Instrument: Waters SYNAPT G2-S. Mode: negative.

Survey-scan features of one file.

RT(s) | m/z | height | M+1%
213 | 413.182 | 3.8e2 | -
213 | 254.917 | 3.5e2 | -
213 | 430.138 | 2.7e2 | -
213 | 393.156 | 2.7e2 | -
216 | 477.176 | 1.5e3 | -
216 | 451.122 | 1.1e3 | -
216 | 287.023 | 7.9e2 | -
216 | 421.113 | 7.7e2 | -
216 | 179.071 | 6.8e2 | -
216 | 460.066 | 6.2e2 | -
216 | 316.122 | 5.6e2 | -
216 | 163.075 | 4.7e2 | -
216 | 283.155 | 4.6e2 | -
216 | 359.169 | 2.7e2 | -
221 | 309.044 | 1.5e3 | -
221 | 411.200 | 1.4e3 | -
221 | 285.170 | 1.1e3 | -
221 | 455.189 | 8.6e2 | -
221 | 223.096 | 7.9e2 | -
221 | 217.049 | 6.4e2 | -
221 | 339.140 | 3.8e2 | -
221 | 457.171 | 3.6e2 | -
221 | 419.090 | 2.3e2 | -
224 | 347.170 | 1.3e3 | 33
224 | 383.097 | 1.0e3 | -
224 | 329.160 | 3.9e2 | -
224 | 233.081 | 2.7e2 | -
229 | 271.155 | 1.6e3 | -
229 | 511.145 | 1.4e3 | -
229 | 413.108 | 9.3e2 | -
229 | 314.138 | 9.1e2 | -
229 | 419.154 | 8.9e2 | -
229 | 221.027 | 8.3e2 | -
229 | 311.022 | 6.5e2 | -
229 | 423.126 | 3.9e2 | -
233 | 405.175 | 1.5e3 | -
233 | 407.190 | 1.5e3 | -
233 | 355.101 | 8.0e2 | -
233 | 411.124 | 7.8e2 | -
233 | 297.133 | 4.4e2 | -
233 | 131.035 | 4.2e2 | -
233 | 181.050 | 4.0e2 | -
236 | 272.128 | 1.4e3 | -
236 | 267.134 | 1.1e3 | -
236 | 306.137 | 9.2e2 | -
236 | 393.212 | 8.5e2 | -
236 | 311.148 | 5.5e2 | -
241 | 281.102 | 1.5e3 | -
241 | 400.168 | 1.5e3 | -
241 | 499.215 | 1.4e3 | -
241 | 377.144 | 1.3e3 | -
241 | 289.165 | 1.0e3 | -
241 | 467.154 | 1.0e3 | -
241 | 303.086 | 7.9e2 | -
241 | 453.137 | 6.5e2 | -
241 | 237.112 | 4.9e2 | -
241 | 333.131 | 2.9e2 | -
244 | 227.128 | 1.6e3 | -
244 | 431.152 | 1.3e3 | -
244 | 217.144 | 1.2e3 | -
244 | 187.133 | 1.0e3 | -
244 | 541.264 | 8.5e2 | -
244 | 242.996 | 7.7e2 | -
244 | 344.151 | 5.9e2 | -
244 | 389.216 | 5.2e2 | -
244 | 295.153 | 2.5e2 | -
244 | 406.179 | 2.5e2 | -
244 | 114.028 | 2.5e2 | -
249 | 322.132 | 1.4e3 | -
249 | 380.173 | 6.2e2 | -
249 | 265.145 | 5.2e2 | -
249 | 279.122 | 4.2e2 | -
249 | 400.139 | 2.5e2 | -
252 | 297.044 | 1.5e3 | -
252 | 431.191 | 1.1e3 | -
252 | 271.027 | 7.7e2 | -
252 | 289.109 | 6.5e2 | -
252 | 316.947 | 4.8e2 | -
252 | 180.973 | 4.8e2 | -
252 | 331.077 | 4.8e2 | -
252 | 475.212 | 4.0e2 | -
252 | 179.108 | 3.4e2 | -
252 | 496.187 | 2.2e2 | -
257 | 197.118 | 1.5e3 | -
257 | 356.116 | 9.6e2 | -
257 | 413.217 | 7.7e2 | -
261 | 309.132 | 1.2e3 | -
261 | 371.136 | 9.0e2 | -
261 | 539.248 | 7.8e2 | -
261 | 383.134 | 7.4e2 | -
261 | 318.137 | 6.7e2 | -
261 | 235.097 | 4.5e2 | -
261 | 384.111 | 3.9e2 | -
264 | 519.149 | 1.5e3 | -
264 | 455.190 | 9.8e2 | -
264 | 213.113 | 5.4e2 | -
264 | 236.524 | 3.8e2 | -
264 | 432.196 | 2.4e2 | -
269 | 287.052 | 1.2e3 | -
269 | 399.166 | 9.2e2 | -
269 | 445.172 | 8.5e2 | -
269 | 255.124 | 4.3e2 | -
269 | 407.134 | 4.1e2 | -
269 | 357.154 | 2.6e2 | -
272 | 289.165 | 1.1e3 | -
272 | 441.137 | 1.1e3 | -
272 | 320.154 | 1.0e3 | -
272 | 475.219 | 9.8e2 | -
272 | 453.174 | 6.5e2 | -
277 | 428.199 | 1.1e3 | -
277 | 403.196 | 9.9e2 | -
277 | 128.035 | 8.6e2 | -
277 | 277.165 | 5.9e2 | -
281 | 345.815 | 1.5e3 | -
281 | 491.212 | 1.3e3 | -
281 | 334.132 | 1.2e3 | -
281 | 249.113 | 4.8e2 | -
285 | 795.296 | 8.3e2 | -
285 | 333.152 | 3.5e2 | -
285 | 458.087 | 3.1e2 | -
289 | 495.143 | 8.2e2 | -
289 | 262.111 | 4.8e2 | -
289 | 417.174 | 1.8e2 | -
292 | 357.100 | 9.9e2 | -
292 | 393.157 | 2.9e2 | -
292 | 281.139 | 2.0e2 | -
292 | 491.151 | 1.8e2 | -
297 | 617.102 | 1.3e3 | -
297 | 685.091 | 4.2e2 | -
297 | 146.938 | 3.3e2 | -
297 | 555.080 | 2.2e2 | -
301 | 497.096 | 1.1e3 | -
301 | 257.175 | 8.3e2 | -
301 | 405.112 | 7.7e2 | -
301 | 371.133 | 5.9e2 | -
301 | 475.200 | 5.2e2 | -
305 | 310.930 | 5.0e2 | -
305 | 254.916 | 3.0e2 | -
305 | 384.934 | 2.5e2 | -
305 | 194.905 | 2.1e2 | -
309 | 274.111 | 1.6e3 | -
309 | 535.214 | 1.5e3 | -
309 | 287.186 | 5.5e2 | -
309 | 377.179 | 3.0e2 | -
309 | 180.912 | 2.6e2 | -
314 | 225.113 | 1.1e3 | -
314 | 181.123 | 1.1e3 | -
314 | 389.144 | 1.0e3 | -
314 | 611.267 | 5.6e2 | -
314 | 267.122 | 5.4e2 | -
314 | 337.122 | 4.6e2 | -
314 | 469.171 | 4.2e2 | -
317 | 185.118 | 1.4e3 | -
317 | 501.194 | 3.5e2 | -
317 | 243.879 | 2.7e2 | -
320 | 403.160 | 1.2e3 | -
320 | 235.926 | 1.2e3 | -
320 | 317.882 | 3.7e2 | -
320 | 207.930 | 3.1e2 | -
320 | 304.911 | 2.8e2 | -
320 | 343.175 | 2.0e2 | -
325 | 333.156 | 5.6e2 | -
325 | 151.923 | 5.5e2 | -
325 | 347.207 | 5.0e2 | -
325 | 318.136 | 3.5e2 | -
325 | 452.922 | 2.7e2 | -
329 | 248.960 | 1.5e3 | -
329 | 130.966 | 1.3e3 | -
329 | 101.941 | 7.8e2 | -
329 | 146.961 | 7.3e2 | -
329 | 316.947 | 6.4e2 | -
329 | 242.943 | 6.2e2 | -
329 | 289.885 | 4.2e2 | -
329 | 378.917 | 3.4e2 | -
329 | 384.937 | 3.3e2 | -
329 | 375.877 | 2.7e2 | -
329 | 287.055 | 2.0e2 | -
333 | 423.075 | 1.5e3 | -
333 | 341.158 | 1.4e3 | 27
333 | 239.903 | 1.4e3 | -
333 | 427.158 | 1.1e3 | -
333 | 265.144 | 1.1e3 | -
333 | 195.913 | 6.3e2 | -
337 | 289.067 | 1.4e3 | -
337 | 355.103 | 1.4e3 | -
337 | 451.157 | 1.3e3 | -
337 | 375.165 | 1.3e3 | -
337 | 181.087 | 1.0e3 | -
337 | 137.097 | 7.4e2 | -
337 | 283.049 | 6.7e2 | -
337 | 344.020 | 5.1e2 | -
342 | 473.144 | 1.6e3 | -
342 | 141.092 | 5.7e2 | -
342 | 158.979 | 2.1e2 | -
345 | 493.167 | 7.7e2 | -
348 | 325.129 | 1.5e3 | -
348 | 391.159 | 8.1e2 | -
348 | 423.126 | 5.8e2 | -
348 | 336.146 | 3.2e2 | -
353 | 273.134 | 1.3e3 | -
